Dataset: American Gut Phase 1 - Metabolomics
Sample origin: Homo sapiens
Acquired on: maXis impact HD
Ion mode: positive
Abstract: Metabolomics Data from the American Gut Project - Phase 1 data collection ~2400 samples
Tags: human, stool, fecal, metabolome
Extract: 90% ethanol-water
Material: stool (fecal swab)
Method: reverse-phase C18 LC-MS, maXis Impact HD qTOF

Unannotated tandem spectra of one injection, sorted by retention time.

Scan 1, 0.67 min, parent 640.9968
Peak	m/z (Th)	rel. int.
1	602.0213	100
2	350.9501	38
3	207.0182	33
4	248.9809	29
5	556.0081	29
6	333.0352	28
7	229.9178	26
8	419.9652	26
9	518.0179	24
10	583.4690	24
11	266.9883	23
12	318.0017	23
13	384.8591	21
14	424.8503	20
15	135.1164	19
16	373.9782	19
17	604.0369	19
18	381.0616	17

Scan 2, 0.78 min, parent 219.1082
Peak	m/z (Th)	rel. int.
1	217.1069	100
2	137.0890	20
3	118.9232	17
4	127.9548	17
5	212.9313	16
6	127.0740	14
7	114.9722	14
8	177.9916	10

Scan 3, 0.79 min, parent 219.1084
Peak	m/z (Th)	rel. int.
1	217.1047	100
2	219.1090	47
3	187.1133	21
4	186.9308	17
5	159.9649	13
6	159.0793	12
7	148.9769	11
8	176.9289	10
9	205.8892	10
10	196.9867	10
11	194.9449	10
12	94.9408	9

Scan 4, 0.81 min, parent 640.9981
Peak	m/z (Th)	rel. int.
1	602.0231	100
2	247.9316	84
3	582.0116	71
4	248.9838	55
5	406.7885	55
6	480.8206	53
7	242.9285	51
8	386.9835	47
9	598.0054	47
10	603.0225	47
11	538.9987	45
12	583.0305	45
13	177.0165	43
14	347.0600	43
15	356.9623	43
16	449.0446	43
17	468.8735	43
18	442.8362	41

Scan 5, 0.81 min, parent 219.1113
Peak	m/z (Th)	rel. int.
1	217.1096	100
2	90.0569	30
3	195.0179	28
4	162.0608	27
5	169.0690	25
6	176.9343	18
7	190.0489	17
8	114.9706	16
9	190.0218	16
10	195.9420	16
11	168.9248	14
12	174.9914	13
13	154.9397	13
14	170.9412	12
15	191.0240	12

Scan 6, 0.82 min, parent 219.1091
Peak	m/z (Th)	rel. int.
1	217.1063	100
2	219.1087	94
3	149.0139	17
4	194.9411	14
5	198.9356	13
6	116.0721	10
7	201.0361	10
8	176.9863	10
9	179.0237	8
10	195.0225	8
11	131.9940	8
12	189.0447	7
13	177.9524	6

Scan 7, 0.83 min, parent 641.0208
Peak	m/z (Th)	rel. int.
1	602.0210	100
2	501.9789	43
3	545.5231	40
4	277.0850	36
5	562.0270	36
6	322.3097	35
7	287.0197	33
8	560.3297	32
9	556.7981	30
10	582.7538	29
11	393.9659	26
12	435.9756	26
13	504.8189	26
14	205.9902	25
15	311.0299	25
16	638.7719	25
17	286.8872	24
18	415.9731	24

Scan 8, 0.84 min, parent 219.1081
Peak	m/z (Th)	rel. int.
1	219.1087	100
2	217.1054	59
3	217.1830	15
4	149.0120	13
5	90.9739	12
6	131.0642	12
7	184.0996	10
8	194.9497	9
9	117.0631	9
10	177.0217	9
11	132.9945	8
12	134.9438	8
13	178.9108	8
14	215.9291	6

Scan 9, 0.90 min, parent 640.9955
Peak	m/z (Th)	rel. int.
1	602.0263	100
2	641.0026	48
3	321.3260	31
4	539.9907	25
5	542.8581	25
6	615.7935	24
7	548.2572	23
8	522.0624	22
9	211.9754	22
10	569.3730	22
11	571.1145	21
12	482.9428	20
13	403.0095	19
14	521.8171	17
15	247.9326	16
16	590.7356	16
17	612.7459	16
18	170.9672	14

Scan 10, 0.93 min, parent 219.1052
Peak	m/z (Th)	rel. int.
1	217.1066	100
2	219.1023	66
3	90.0625	22
4	114.9466	18
5	130.9996	17
6	168.9194	14
7	176.9345	10

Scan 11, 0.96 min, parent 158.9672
Peak	m/z (Th)	rel. int.
1	125.0036	100
2	106.9925	45
3	113.9633	33
4	97.9674	32
5	135.9459	27
6	131.9734	27
7	114.9717	17
8	116.9766	16
9	153.9569	15
10	126.0459	14
11	135.0475	13
12	141.9592	13
13	115.9788	12
14	90.9467	9
15	136.9511	8
16	118.9440	7
17	142.0822	6
18	145.0188	6

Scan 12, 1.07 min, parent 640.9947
Peak	m/z (Th)	rel. int.
1	640.9965	100
2	602.0237	89
3	331.1063	23
4	565.0660	22
5	584.9147	21
6	384.8302	20
7	637.9787	20
8	538.3310	20
9	562.6481	20
10	396.0165	19
11	518.0193	18
12	530.0477	18
13	288.9302	16
14	394.9744	16
15	457.9833	15
16	486.9185	14
17	236.9315	13
18	371.9623	13

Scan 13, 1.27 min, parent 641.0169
Peak	m/z (Th)	rel. int.
1	602.0292	100
2	582.0232	72
3	580.7481	44
4	227.9096	42
5	396.3585	40
6	459.9830	40
7	515.8290	40
8	556.8697	40
9	422.9544	36
10	455.9854	36
11	495.8699	36
12	564.0180	36
13	267.9753	33
14	603.0217	33
15	305.1494	32
16	363.0270	32
17	637.9606	32
18	416.7856	31

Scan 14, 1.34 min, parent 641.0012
Peak	m/z (Th)	rel. int.
1	641.0041	100
2	518.0022	67
3	602.0289	64
4	582.0160	45
5	550.7904	44
6	622.0427	44
7	408.8376	37
8	125.9878	35
9	521.7729	35
10	425.0812	33
11	329.9591	32
12	208.9735	31
13	309.2805	31
14	311.2652	29
15	325.0424	29
16	415.9512	28
17	160.9906	27
18	310.9673	27

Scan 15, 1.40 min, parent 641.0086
Peak	m/z (Th)	rel. int.
1	641.0016	100
2	602.0247	68
3	297.9954	33
4	500.2078	25
5	583.0291	25
6	390.4301	23
7	463.7286	23
8	476.9561	23
9	476.9939	22
10	333.9387	20
11	588.8400	19
12	618.9522	19
13	267.9308	18
14	432.0168	18
15	308.6948	17
16	521.9936	17
17	584.3978	17
18	637.9855	17

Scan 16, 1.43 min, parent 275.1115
Peak	m/z (Th)	rel. int.
1	275.1104	100
2	231.0888	30
3	259.1217	17
4	232.0947	12
5	262.9975	12
6	256.8848	10
7	230.1398	8
8	149.9447	7
9	201.0930	7
10	213.1062	7
11	231.1887	7
12	112.9937	7
13	164.0633	7
14	222.9222	5

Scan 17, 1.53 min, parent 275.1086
Peak	m/z (Th)	rel. int.
1	275.1118	100
2	259.1106	11
3	182.9571	5
4	248.9315	5
5	219.8712	4
6	216.9411	4
7	234.1108	3
8	225.0237	3
9	205.0126	3
10	229.9889	3
11	231.0805	3
12	250.9628	3

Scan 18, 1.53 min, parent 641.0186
Peak	m/z (Th)	rel. int.
1	602.0254	100
2	225.0265	34
3	167.9359	33
4	210.9145	33
5	497.9875	33
6	371.2235	32
7	528.7444	32
8	604.0176	32
9	224.9641	31
10	188.9178	30
11	291.9434	30
12	488.8318	29
13	595.9606	29
14	374.9891	28
15	250.9398	27
16	637.9713	27
17	312.9319	26
18	313.9388	26

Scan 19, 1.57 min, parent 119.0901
Peak	m/z (Th)	rel. int.
1	119.0917	100
2	108.0201	36
3	115.0056	18

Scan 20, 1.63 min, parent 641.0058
Peak	m/z (Th)	rel. int.
1	602.0215	100
2	641.0037	69
3	517.9957	20
4	254.9272	18
5	296.9268	18
6	620.7032	16
7	375.3753	15
8	371.1875	14
9	622.0349	12
10	507.7981	12
11	512.0101	12
12	521.9409	11
13	540.0176	11
14	638.2255	11
15	250.9763	10
16	602.9815	10
17	637.9870	10
18	290.9638	10

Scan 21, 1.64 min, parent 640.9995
Peak	m/z (Th)	rel. int.
1	641.0003	100
2	602.0111	45
3	290.9267	32
4	463.9417	32
5	120.9757	29
6	199.9784	29
7	349.0940	26
8	346.0143	25
9	240.9137	23
10	529.0449	23
11	185.9483	22
12	562.0155	22
13	582.0026	22
14	229.9352	20
15	381.9890	19
16	436.7422	19
17	147.0797	18
18	446.9143	18

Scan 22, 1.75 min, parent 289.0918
Peak	m/z (Th)	rel. int.
1	289.0884	100
2	251.0856	8
3	169.0364	5
4	198.9471	5
5	174.8975	5
6	259.8849	4
7	99.9856	4

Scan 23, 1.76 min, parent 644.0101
Peak	m/z (Th)	rel. int.
1	644.0076	100
2	641.0015	28
3	641.5048	18
4	602.0226	16
5	238.8643	4
6	423.8842	4
7	582.0026	4
8	247.9310	3
9	525.0969	3
10	564.7429	3
11	302.9082	3
12	511.0058	3
13	579.9471	3
14	545.0435	3
15	553.9476	3
16	562.0005	3
17	454.9185	2
18	518.0057	2

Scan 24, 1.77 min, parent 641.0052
Peak	m/z (Th)	rel. int.
1	641.0007	100
2	602.0219	59
3	582.0179	46
4	254.9252	26
5	493.0784	26
6	312.9954	25
7	520.0458	23
8	602.9737	23
9	514.9174	20
10	158.0656	19
11	266.9336	19
12	305.9786	19
13	261.1385	18
14	554.9633	18
15	561.9989	18
16	538.9250	16
17	622.0018	16
18	529.7346	15

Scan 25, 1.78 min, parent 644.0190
Peak	m/z (Th)	rel. int.
1	644.0137	100
2	602.0214	17
3	641.0090	15
4	563.0203	6
5	582.0247	6
6	185.9565	5
7	641.5078	5
8	230.9311	4
9	445.6834	4
10	246.9217	4
11	212.0557	4
12	352.7841	4
13	472.3325	4
14	637.9614	4
15	168.0041	3
16	233.0863	3
17	501.0081	3
18	514.9010	3

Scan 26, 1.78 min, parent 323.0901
Peak	m/z (Th)	rel. int.
1	277.0933	100
2	251.0779	22
3	278.0954	17
4	225.0659	14
5	295.1027	11
6	190.0552	11
7	316.3746	11
8	145.0205	10
9	231.0549	10
10	265.1019	10
11	259.0166	9
12	215.0641	9
13	202.0468	8
14	249.0658	8
15	85.0640	8
16	261.1416	8
17	207.0507	8
18	181.0399	8

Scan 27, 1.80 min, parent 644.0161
Peak	m/z (Th)	rel. int.
1	644.0139	100
2	640.9960	29
3	602.0187	15
4	641.5034	11
5	217.7616	10
6	540.0120	9
7	637.9699	9
8	400.9831	8
9	289.0987	8
10	641.9857	8
11	288.9247	7
12	586.0938	7
13	456.0092	7
14	203.0509	7
15	248.9100	7
16	641.4649	7
17	576.7411	6
18	373.9734	5

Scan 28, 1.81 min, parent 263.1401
Peak	m/z (Th)	rel. int.
1	261.1325	100
2	240.9655	3
3	75.0844	3
4	238.9792	3
5	235.9404	2

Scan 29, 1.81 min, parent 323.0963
Peak	m/z (Th)	rel. int.
1	277.0951	100
2	251.0760	50
3	323.0972	36
4	163.0273	21
5	295.1084	18
6	207.0533	15
7	278.1062	13
8	296.1110	12
9	225.0604	12
10	195.0273	9
11	133.0190	9
12	233.0710	8
13	189.0473	8
14	289.1248	8
15	165.0229	7
16	175.0094	6
17	254.9095	6
18	97.9924	6

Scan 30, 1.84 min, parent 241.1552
Peak	m/z (Th)	rel. int.
1	89.0584	100
2	134.0899	47
3	133.0850	36
4	195.1293	30
5	90.0629	29
6	134.0299	19
7	109.0767	18
8	107.1396	18
9	241.1569	14
10	150.9268	13
11	169.0493	12
12	178.1141	12
13	152.0991	11
14	196.1210	11
15	164.0747	9
16	223.1209	8

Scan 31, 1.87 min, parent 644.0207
Peak	m/z (Th)	rel. int.
1	644.0135	100
2	641.0055	31
3	602.0124	11
4	641.5206	11
5	582.0201	8
6	622.0298	8
7	336.9593	5
8	511.9844	5
9	359.0782	5
10	87.0388	5
11	471.0753	5
12	233.0048	4
13	246.9274	4
14	290.9176	4
15	581.9848	4
16	207.9635	4
17	459.9773	4
18	542.0374	4

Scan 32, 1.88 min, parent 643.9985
Peak	m/z (Th)	rel. int.
1	641.0070	100
2	641.5060	97
3	602.0283	57
4	536.0417	38
5	519.0054	30
6	578.9560	29
7	406.9228	24
8	209.8371	23
9	438.9863	23
10	107.9650	22
11	208.0462	21
12	598.1444	21
13	268.9778	20
14	637.9695	20
15	376.9461	20
16	598.9547	20
17	246.9251	18
18	392.8935	18

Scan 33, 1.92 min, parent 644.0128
Peak	m/z (Th)	rel. int.
1	644.0132	100
2	641.0037	87
3	602.0147	19
4	456.0127	10
5	274.9326	9
6	422.1600	9
7	501.9826	8
8	245.9362	8
9	454.0332	8
10	640.0112	8
11	559.6746	7
12	641.3129	7
13	541.9998	7
14	246.9133	7
15	517.9513	7
16	569.5082	7
17	639.9717	7
18	210.9642	6

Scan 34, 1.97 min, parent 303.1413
Peak	m/z (Th)	rel. int.
1	303.1403	100
2	237.0138	19
3	83.0476	12
4	147.1136	11
5	256.1387	9
6	276.8934	9
7	125.0593	8
8	270.0416	7
9	284.1310	7
10	279.0752	7
11	259.0296	7
12	275.1186	7
13	286.0523	6
14	145.0659	5

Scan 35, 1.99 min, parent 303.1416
Peak	m/z (Th)	rel. int.
1	303.1401	100
2	246.9777	12
3	297.0363	11
4	253.1259	10
5	189.0410	9
6	268.1191	9
7	226.0439	9
8	212.9247	8
9	230.9371	8
10	275.1054	8
11	288.9081	7
12	280.9169	6
13	89.0597	6
14	141.0639	6
15	105.0688	5
16	218.0159	5

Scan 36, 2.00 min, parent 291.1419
Peak	m/z (Th)	rel. int.
1	291.1436	100
2	259.1203	21
3	127.0620	9
4	180.8651	8
5	140.0222	8
6	244.8998	8
7	151.9048	6
8	223.1433	6
9	233.0975	6
10	261.8971	6
11	246.9267	5
12	260.1149	5
13	261.1235	4
14	271.1675	4

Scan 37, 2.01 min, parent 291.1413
Peak	m/z (Th)	rel. int.
1	291.1407	100
2	259.1153	35
3	180.0791	7
4	87.0461	5
5	289.1029	5
6	260.1199	4
7	273.1345	4
8	130.0380	4
9	225.0031	4
10	116.9354	4
11	259.9828	4
12	151.0918	3
13	273.0180	3
14	283.8877	3
15	166.1273	3
16	266.8660	3
17	256.9482	3
18	288.8301	3

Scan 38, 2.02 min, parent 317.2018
Peak	m/z (Th)	rel. int.
1	87.0445	100
2	175.0960	83
3	263.1501	64
4	131.0693	30
5	89.0612	23
6	264.1503	14
7	245.1415	13
8	303.1492	12
9	87.0191	9
10	249.0033	9
11	239.1368	8
12	171.0206	7
13	132.0734	7
14	280.1539	6
15	129.0682	6
16	151.0990	6
17	139.0727	5
18	313.9011	5

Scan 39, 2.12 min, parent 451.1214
Peak	m/z (Th)	rel. int.
1	451.1192	100
2	449.1805	13
3	259.1168	11
4	371.1746	10
5	171.0848	9
6	287.1711	9
7	149.1279	8
8	145.0150	8
9	274.1171	8
10	231.0573	7
11	351.1194	7
12	239.0916	7
13	394.8969	7
14	407.1734	7
15	265.1043	7
16	151.9826	6
17	427.0573	6
18	336.9410	6

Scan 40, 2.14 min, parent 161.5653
Peak	m/z (Th)	rel. int.
1	126.0432	100
2	148.0571	100
3	139.0501	70
4	145.0165	43
5	135.0442	16
6	108.8512	15
7	100.9920	13
8	146.0252	11
9	115.9990	11
10	91.1158	10
11	118.9897	8

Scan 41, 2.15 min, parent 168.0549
Peak	m/z (Th)	rel. int.
1	168.0538	100
2	126.0447	17
3	84.9580	12
4	139.0535	11
5	160.0551	8
6	123.0852	6
7	141.1221	5
8	144.9663	5
9	163.0339	5
10	143.9673	4
11	132.9633	4
12	133.0129	3

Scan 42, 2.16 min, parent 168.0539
Peak	m/z (Th)	rel. int.
1	168.0536	100
2	84.9586	9
3	148.0532	5
4	139.0535	5
5	144.0007	4
6	126.0414	3
7	151.9946	3
8	150.9519	3
9	113.0304	3
10	133.0292	3
11	122.0398	2
12	132.9497	2
13	125.9820	2
14	147.0361	2
15	95.0840	2
16	162.0073	2
17	117.0355	2
18	116.9640	2

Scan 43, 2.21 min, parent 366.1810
Peak	m/z (Th)	rel. int.
1	347.1672	100
2	366.1792	27
3	348.1703	13
4	321.1222	9
5	209.9736	5
6	233.0672	5
7	205.0298	5
8	347.0262	4
9	323.0501	4
10	339.2157	4
11	159.0034	4
12	200.9852	3
13	349.1887	3
14	186.9484	3
15	291.0836	3
16	244.9219	3
17	323.0852	3
18	225.9233	3

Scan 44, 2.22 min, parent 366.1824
Peak	m/z (Th)	rel. int.
1	347.1667	100
2	366.1796	29
3	348.1706	19
4	346.0754	6
5	138.0893	4
6	241.9454	4
7	264.9012	4
8	234.0706	4
9	231.0541	4
10	97.9571	3
11	292.9939	3
12	143.0917	3
13	337.2037	3
14	271.8952	3
15	319.1550	3
16	364.1279	3
17	219.0488	3
18	306.0596	3

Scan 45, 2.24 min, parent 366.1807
Peak	m/z (Th)	rel. int.
1	347.1673	100
2	366.1826	38
3	346.9279	6
4	337.1921	6
5	348.1798	5
6	345.8613	5
7	145.0219	5
8	202.9869	4
9	123.1154	4
10	321.2187	4
11	80.9495	4
12	138.0853	4
13	319.0868	4
14	106.0594	4
15	321.0661	4
16	324.1974	4
17	199.9895	3
18	245.1462	3

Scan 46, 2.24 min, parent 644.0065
Peak	m/z (Th)	rel. int.
1	644.0143	100
2	640.9956	20
3	602.0247	19
4	641.5018	18
5	617.9606	11
6	540.0071	10
7	547.0330	9
8	622.0237	8
9	376.9648	8
10	518.0089	8
11	603.0376	8
12	619.0195	8
13	406.4680	8
14	143.0690	7
15	318.9963	7
16	247.9119	6
17	459.1816	6
18	212.9123	6

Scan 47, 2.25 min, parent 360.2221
Peak	m/z (Th)	rel. int.
1	307.1755	100
2	131.0701	46
3	219.1229	29
4	308.1858	23
5	87.0450	23
6	175.0994	23
7	201.1091	21
8	325.1879	20
9	89.0590	15
10	182.9740	14
11	237.1262	13
12	237.1461	13
13	157.0969	12
14	133.0883	11
15	342.2249	11
16	90.9794	10
17	333.1559	10
18	337.0427	10

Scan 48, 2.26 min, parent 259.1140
Peak	m/z (Th)	rel. int.
1	259.1164	100
2	112.9307	11
3	116.0285	10
4	248.0465	6
5	179.0906	6
6	233.0504	6

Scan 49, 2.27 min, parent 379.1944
Peak	m/z (Th)	rel. int.
1	379.1935	100
2	377.1409	32
3	361.1494	22
4	140.0697	9
5	179.0187	7
6	377.1799	7
7	362.1775	6
8	117.9583	6
9	191.1224	6
10	174.1288	5
11	258.1266	5
12	295.1964	5
13	97.0976	5
14	116.0045	5
15	202.0715	5
16	217.1090	5
17	246.0771	5
18	247.9281	5

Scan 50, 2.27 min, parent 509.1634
Peak	m/z (Th)	rel. int.
1	509.1638	100
2	221.1396	13
3	225.0042	8
4	287.1113	8
5	301.0808	8
6	395.1568	8
7	239.0823	7
8	151.0331	7
9	89.0590	7
10	159.0981	7
11	476.2220	7
12	131.0870	6
13	146.9578	6
14	206.9955	6
15	329.0991	6
16	171.0621	6
17	205.1587	6
18	419.2742	6

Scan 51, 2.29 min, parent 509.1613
Peak	m/z (Th)	rel. int.
1	509.1640	100
2	507.1603	9
3	331.1683	9
4	239.0835	7
5	361.6751	7
6	366.0530	7
7	299.0115	6
8	495.2147	6
9	127.0340	6
10	486.9910	6
11	327.1327	6
12	442.7155	6
13	237.0681	5
14	198.0840	5
15	426.1418	5
16	243.0474	5
17	470.1003	5
18	383.0032	4

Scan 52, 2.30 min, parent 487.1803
Peak	m/z (Th)	rel. int.
1	393.2108	100
2	487.1841	83
3	409.1754	26
4	394.2086	15
5	423.2114	14
6	452.0913	12
7	423.2404	11
8	349.7672	10
9	189.9277	10
10	137.9685	10
11	233.0730	10
12	207.0542	9
13	212.1081	9
14	401.1349	9
15	442.2932	9
16	89.0605	8
17	317.0390	8
18	97.0606	8

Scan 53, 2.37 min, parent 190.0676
Peak	m/z (Th)	rel. int.
1	190.0687	100
2	161.0679	16
3	139.0524	9
4	148.0552	7
5	139.9825	3
6	163.0270	3
7	100.0251	3
8	121.9676	2
9	150.9662	2
10	125.0930	2
11	138.0307	2
12	146.0397	2
13	103.0360	2
14	185.9567	2
15	155.0439	2
16	177.0099	1
17	77.1038	1
18	112.9535	1

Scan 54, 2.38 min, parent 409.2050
Peak	m/z (Th)	rel. int.
1	409.2039	100
2	391.1952	38
3	365.1461	8
4	407.1855	6
5	392.1858	4
6	385.9894	3
7	95.0875	3
8	309.9567	2
9	233.0708	2
10	202.1700	2
11	390.1961	2
12	314.1124	2
13	369.2328	2
14	133.0630	2
15	394.8848	2
16	251.0733	2
17	355.3482	2
18	231.0080	2

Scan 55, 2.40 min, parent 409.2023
Peak	m/z (Th)	rel. int.
1	409.2029	100
2	391.1949	50
3	392.1961	10
4	407.1907	8
5	277.0965	6
6	364.0785	3
7	398.4736	3
8	251.0838	2
9	398.0162	2
10	365.1447	2
11	229.0734	2
12	404.9969	2
13	353.9603	2
14	384.8258	2
15	255.1180	2
16	361.0201	2
17	260.0363	2
18	382.0440	2

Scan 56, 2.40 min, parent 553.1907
Peak	m/z (Th)	rel. int.
1	553.1885	100
2	143.0347	13
3	133.0872	10
4	177.1070	7
5	438.2337	6
6	439.2443	4
7	394.4183	4
8	182.0703	4
9	391.6890	4
10	309.0851	4
11	341.1733	4
12	281.0956	3
13	205.0621	3
14	231.8880	3
15	353.1646	3
16	99.0820	3
17	371.2282	3
18	455.0389	3

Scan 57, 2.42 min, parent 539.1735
Peak	m/z (Th)	rel. int.
1	539.1777	100
2	419.2332	18
3	430.9586	5
4	396.2236	4
5	443.0776	4
6	537.1870	4
7	322.1017	4
8	477.1137	3
9	195.0169	3
10	240.0897	3
11	272.9963	3
12	458.1059	3
13	448.0693	3
14	444.0451	3
15	526.2667	3
16	142.9365	3
17	313.9609	3
18	325.0387	3

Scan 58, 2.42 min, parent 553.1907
Peak	m/z (Th)	rel. int.
1	553.1858	100
2	89.0601	8
3	265.1059	7
4	543.0704	7
5	439.1361	5
6	487.0278	5
7	239.0842	5
8	133.0939	5
9	551.1871	5
10	182.1066	4
11	413.1183	4
12	307.1168	4
13	251.0274	4
14	422.0422	4
15	158.9062	4
16	470.1824	4
17	200.1006	4
18	224.9759	4

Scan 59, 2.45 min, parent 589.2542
Peak	m/z (Th)	rel. int.
1	589.2532	100
2	481.2626	19
3	558.0283	18
4	499.1954	14
5	375.1006	13
6	438.2357	12
7	485.3639	12
8	587.2538	12
9	352.8736	11
10	405.0154	11
11	185.9992	10
12	429.0797	10
13	309.1458	10
14	243.1156	9
15	336.9528	9
16	527.2076	9
17	207.0299	9
18	265.1399	9

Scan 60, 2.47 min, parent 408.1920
Peak	m/z (Th)	rel. int.
1	408.1924	100
2	363.1641	10
3	319.1308	4
4	371.7316	3
5	305.1567	3
6	364.1680	3
7	349.1833	2
8	335.0218	2
9	337.6537	2
10	231.0226	2
11	366.7896	2

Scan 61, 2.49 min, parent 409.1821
Peak	m/z (Th)	rel. int.
1	407.1884	100
2	409.1825	71
3	349.1826	4

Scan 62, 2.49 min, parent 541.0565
Peak	m/z (Th)	rel. int.
1	271.0316	100
2	156.0111	59
3	272.0330	12
4	273.0291	8
5	108.0452	6
6	157.0157	5
7	158.0080	3
8	177.9738	3
9	92.0496	3

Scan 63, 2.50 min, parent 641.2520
Peak	m/z (Th)	rel. int.
1	371.2269	100
2	372.2309	20
3	133.0856	19
4	89.0590	16
5	156.0103	15
6	271.0320	11
7	177.1105	7
8	221.1395	4
9	373.2322	3
10	265.1632	3
11	272.0284	2

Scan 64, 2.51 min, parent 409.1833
Peak	m/z (Th)	rel. int.
1	407.1885	100
2	409.1862	17
3	349.1833	10
4	350.1885	2

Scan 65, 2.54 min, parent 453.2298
Peak	m/z (Th)	rel. int.
1	453.2294	100
2	451.2151	24
3	435.2254	22
4	409.1772	8
5	436.2284	7
6	229.1347	6
7	279.0944	5
8	421.4703	5
9	428.2437	5
10	277.0996	4
11	359.6523	4
12	336.1524	4
13	295.8003	3
14	365.1422	3
15	113.0532	3
16	230.9862	3
17	284.0434	3
18	286.1085	3

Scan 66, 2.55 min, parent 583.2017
Peak	m/z (Th)	rel. int.
1	583.2006	100
2	463.2539	10
3	456.9771	8
4	483.2670	7
5	568.2886	5
6	287.9441	5
7	203.0195	5
8	305.3378	5
9	481.2586	5
10	558.0055	5
11	250.3156	4
12	413.2249	4
13	173.0814	4
14	331.1820	4
15	368.0601	4
16	470.1701	4
17	563.9680	4
18	445.1626	4

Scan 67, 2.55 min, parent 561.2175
Peak	m/z (Th)	rel. int.
1	481.2582	100
2	333.8791	11
3	376.2449	11
4	482.2640	10
5	331.0764	10
6	481.4404	10
7	214.0472	9
8	481.1758	9
9	294.0068	8
10	448.1179	8
11	160.0429	8
12	510.4718	7
13	100.9470	7
14	159.1090	7
15	256.0084	7
16	341.0542	7
17	491.1086	7
18	479.0186	6

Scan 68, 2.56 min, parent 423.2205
Peak	m/z (Th)	rel. int.
1	421.1676	100
2	423.2198	87
3	391.1929	18
4	363.1640	8
5	305.1623	6
6	335.1331	5
7	403.0110	5
8	386.1331	4
9	417.0547	4
10	265.1128	4
11	157.0726	4
12	400.8832	4
13	405.1706	3
14	207.0406	3
15	374.2694	3
16	391.3526	3
17	144.0617	3
18	130.0473	3

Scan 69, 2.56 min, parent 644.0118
Peak	m/z (Th)	rel. int.
1	644.0074	100
2	641.0049	40
3	641.5008	22
4	641.2560	17
5	583.1435	12
6	213.0439	11
7	602.0263	11
8	351.0691	10
9	309.9512	10
10	393.1863	9
11	408.0773	9
12	363.0179	9
13	481.0653	9
14	642.2958	9
15	203.9968	8
16	309.1078	8
17	215.0535	8
18	329.1395	8

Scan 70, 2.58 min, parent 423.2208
Peak	m/z (Th)	rel. int.
1	423.2201	100
2	391.1874	20
3	421.1606	13
4	324.1465	11
5	222.1341	7
6	203.0796	7
7	276.8130	6
8	295.8162	6
9	244.0877	5
10	277.0901	5
11	172.1097	4
12	313.1915	4
13	221.0429	4
14	230.0329	4
15	407.1938	4
16	310.0958	4
17	339.0589	4
18	361.1393	4

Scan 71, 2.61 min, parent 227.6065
Peak	m/z (Th)	rel. int.
1	205.0914	100
2	161.0649	53
3	183.0793	49
4	207.0528	43
5	163.0282	36
6	189.0429	19
7	181.0381	14
8	89.0588	10
9	206.0920	9
10	126.0434	8
11	148.0585	7
12	145.0158	7
13	205.2245	6
14	139.0559	5
15	179.0220	5
16	225.0591	5
17	160.0555	4
18	117.0371	4

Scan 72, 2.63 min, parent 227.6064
Peak	m/z (Th)	rel. int.
1	205.0918	100
2	161.0653	46
3	183.0770	42
4	207.0553	30
5	145.0174	25
6	148.0540	17
7	163.0273	16
8	225.0650	16
9	139.0529	14
10	189.0444	13
11	181.0419	11
12	211.0461	8
13	182.0691	7
14	87.0005	7
15	138.0322	7
16	166.0964	6
17	152.0602	6
18	184.0834	6

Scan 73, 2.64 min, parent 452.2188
Peak	m/z (Th)	rel. int.
1	452.2188	100
2	393.2097	41
3	394.2109	10

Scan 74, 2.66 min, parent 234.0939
Peak	m/z (Th)	rel. int.
1	234.0938	100
2	161.0658	21
3	205.0915	21
4	183.0761	13
5	201.9365	12
6	135.1174	10
7	230.9585	10
8	147.0418	9
9	148.0537	9
10	213.0626	9
11	219.0802	8
12	134.0258	8
13	163.0278	8
14	152.0608	7
15	198.0706	7
16	117.9950	7
17	181.1179	7
18	191.0507	5
